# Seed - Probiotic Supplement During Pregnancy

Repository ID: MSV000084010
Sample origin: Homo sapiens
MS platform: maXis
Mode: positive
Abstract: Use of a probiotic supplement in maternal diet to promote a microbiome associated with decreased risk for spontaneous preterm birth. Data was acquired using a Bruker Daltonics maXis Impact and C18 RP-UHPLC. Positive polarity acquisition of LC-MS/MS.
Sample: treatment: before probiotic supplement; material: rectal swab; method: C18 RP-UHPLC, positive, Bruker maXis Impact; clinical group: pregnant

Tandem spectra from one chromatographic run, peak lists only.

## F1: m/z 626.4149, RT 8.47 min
BEGIN PEAKS
  623.033 : 1000
  624.036 : 315
  626.411 : 125
  541.012 : 71
  542.010 : 35
  559.019 : 35
END PEAKS

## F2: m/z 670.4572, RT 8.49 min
BEGIN PEAKS
  670.458 : 1000
  407.208 : 58
  667.524 : 10
  617.300 : 9
  667.887 : 8
END PEAKS

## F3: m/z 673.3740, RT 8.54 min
BEGIN PEAKS
  670.457 : 1000
  670.958 : 812
  671.460 : 330
  673.374 : 208
  407.206 : 106
  669.952 : 100
  365.139 : 35
END PEAKS

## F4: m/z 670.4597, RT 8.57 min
BEGIN PEAKS
  670.452 : 1000
  667.514 : 103
  667.083 : 91
  459.327 : 72
  507.339 : 39
END PEAKS

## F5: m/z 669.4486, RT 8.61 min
BEGIN PEAKS
  669.450 : 1000
  667.509 : 87
  667.412 : 51
  387.252 : 46
  265.272 : 41
  337.104 : 38
  667.080 : 33
  264.271 : 30
  271.082 : 27
  666.469 : 26
END PEAKS

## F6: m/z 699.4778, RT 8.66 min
BEGIN PEAKS
  699.479 : 1000
  184.073 : 169
  337.112 : 46
  697.516 : 37
  342.777 : 20
  261.116 : 20
END PEAKS

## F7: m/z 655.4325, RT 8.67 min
BEGIN PEAKS
  655.434 : 1000
  337.106 : 183
  338.109 : 153
  632.932 : 84
  652.456 : 76
  652.739 : 63
  632.430 : 56
  653.477 : 53
  653.448 : 40
END PEAKS

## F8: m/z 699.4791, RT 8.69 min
BEGIN PEAKS
  699.479 : 1000
  184.073 : 52
  697.489 : 13
  697.756 : 10
  337.111 : 10
  401.239 : 8
END PEAKS

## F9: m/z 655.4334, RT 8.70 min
BEGIN PEAKS
  655.435 : 1000
  338.110 : 143
  337.104 : 107
  632.929 : 68
  339.114 : 50
  115.075 : 49
  653.448 : 42
  653.512 : 40
END PEAKS

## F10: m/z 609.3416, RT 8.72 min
BEGIN PEAKS
  609.340 : 1000
  355.072 : 826
  223.066 : 378
  285.013 : 314
  607.325 : 231
  356.070 : 216
  266.999 : 199
  359.031 : 155
  371.109 : 155
  207.033 : 134
  299.063 : 130
  225.042 : 127
  607.432 : 111
  357.068 : 111
  341.023 : 105
  281.053 : 95
  149.047 : 88
  267.999 : 73
  372.103 : 72
  239.096 : 57
  429.089 : 55
  282.050 : 47
END PEAKS

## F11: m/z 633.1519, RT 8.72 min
BEGIN PEAKS
  633.151 : 1000
  357.070 : 47
  355.067 : 21
  356.072 : 20
  223.066 : 16
  224.066 : 11
  225.060 : 11
  301.059 : 11
  268.997 : 11
  358.064 : 10
  283.056 : 10
  227.039 : 9
  373.102 : 8
  267.002 : 8
  282.060 : 6
  281.056 : 6
  343.014 : 5
  631.442 : 5
  431.085 : 5
END PEAKS

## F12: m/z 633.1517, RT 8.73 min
BEGIN PEAKS
  633.152 : 1000
  357.070 : 26
  358.064 : 17
  281.051 : 15
  355.070 : 14
  223.065 : 12
  343.022 : 10
  266.997 : 8
  631.431 : 8
  373.102 : 7
  299.071 : 7
  285.010 : 7
  268.995 : 7
  356.077 : 7
  227.039 : 7
  301.057 : 6
  337.109 : 6
  300.059 : 6
  225.063 : 6
  283.055 : 6
END PEAKS

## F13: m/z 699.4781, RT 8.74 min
BEGIN PEAKS
  699.478 : 1000
  184.073 : 58
  633.156 : 12
  697.502 : 11
  365.138 : 9
  697.760 : 7
END PEAKS

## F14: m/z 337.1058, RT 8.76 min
BEGIN PEAKS
  256.264 : 1000
  257.267 : 179
  337.105 : 72
  88.076 : 47
END PEAKS

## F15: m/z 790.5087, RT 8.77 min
BEGIN PEAKS
  790.510 : 1000
  184.074 : 530
  185.078 : 95
  175.134 : 69
  621.423 : 69
  137.105 : 66
  605.550 : 61
  117.090 : 59
  737.502 : 53
  787.536 : 52
  157.122 : 50
  447.289 : 48
  788.623 : 48
  467.312 : 45
  788.026 : 45
  233.174 : 44
  380.247 : 43
END PEAKS

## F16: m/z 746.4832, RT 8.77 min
BEGIN PEAKS
  746.480 : 1000
  184.076 : 86
END PEAKS

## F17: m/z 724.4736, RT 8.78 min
BEGIN PEAKS
  724.468 : 1000
  722.494 : 76
  721.471 : 69
END PEAKS

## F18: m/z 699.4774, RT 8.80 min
BEGIN PEAKS
  699.473 : 1000
  184.073 : 162
  696.440 : 42
  401.227 : 40
  461.347 : 37
  697.472 : 29
END PEAKS

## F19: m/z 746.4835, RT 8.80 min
BEGIN PEAKS
  746.480 : 1000
  184.076 : 86
  365.145 : 53
  744.500 : 49
  743.505 : 41
END PEAKS

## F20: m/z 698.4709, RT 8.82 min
BEGIN PEAKS
  698.469 : 1000
  184.077 : 141
  695.482 : 50
  310.998 : 44
  177.110 : 41
END PEAKS

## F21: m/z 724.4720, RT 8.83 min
BEGIN PEAKS
  724.468 : 1000
  621.327 : 95
  593.319 : 77
  459.265 : 58
  265.256 : 46
END PEAKS

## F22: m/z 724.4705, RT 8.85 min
BEGIN PEAKS
  724.466 : 1000
  721.477 : 69
  593.327 : 53
  621.336 : 48
END PEAKS

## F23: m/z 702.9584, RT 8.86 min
BEGIN PEAKS
  184.074 : 1000
  702.954 : 903
  699.480 : 292
  699.972 : 226
  700.477 : 81
END PEAKS

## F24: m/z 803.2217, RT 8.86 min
BEGIN PEAKS
  803.222 : 1000
  803.554 : 833
  802.888 : 752
END PEAKS

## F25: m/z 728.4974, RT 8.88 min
BEGIN PEAKS
  728.499 : 1000
  726.162 : 37
  725.489 : 32
  724.961 : 28
  725.832 : 24
  726.487 : 20
  337.107 : 13
  184.074 : 11
END PEAKS

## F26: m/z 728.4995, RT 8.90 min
BEGIN PEAKS
  728.498 : 1000
  725.491 : 20
  726.162 : 18
  724.962 : 17
  184.075 : 14
  725.830 : 14
  725.549 : 10
  726.491 : 7
END PEAKS

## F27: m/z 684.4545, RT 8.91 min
BEGIN PEAKS
  684.454 : 1000
  681.443 : 211
  680.940 : 210
  337.110 : 83
  661.451 : 74
  662.443 : 39
END PEAKS

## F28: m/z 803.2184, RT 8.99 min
BEGIN PEAKS
  803.219 : 1000
  337.100 : 25
  184.073 : 23
END PEAKS

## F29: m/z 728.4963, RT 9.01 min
BEGIN PEAKS
  728.498 : 1000
  726.164 : 92
  725.836 : 79
  725.478 : 39
  726.990 : 29
  725.419 : 25
  184.074 : 22
  725.576 : 22
  146.982 : 17
  726.504 : 16
END PEAKS

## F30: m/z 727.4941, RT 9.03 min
BEGIN PEAKS
  727.491 : 1000
  725.829 : 238
  725.502 : 213
  337.103 : 67
  724.404 : 65
  284.819 : 37
END PEAKS
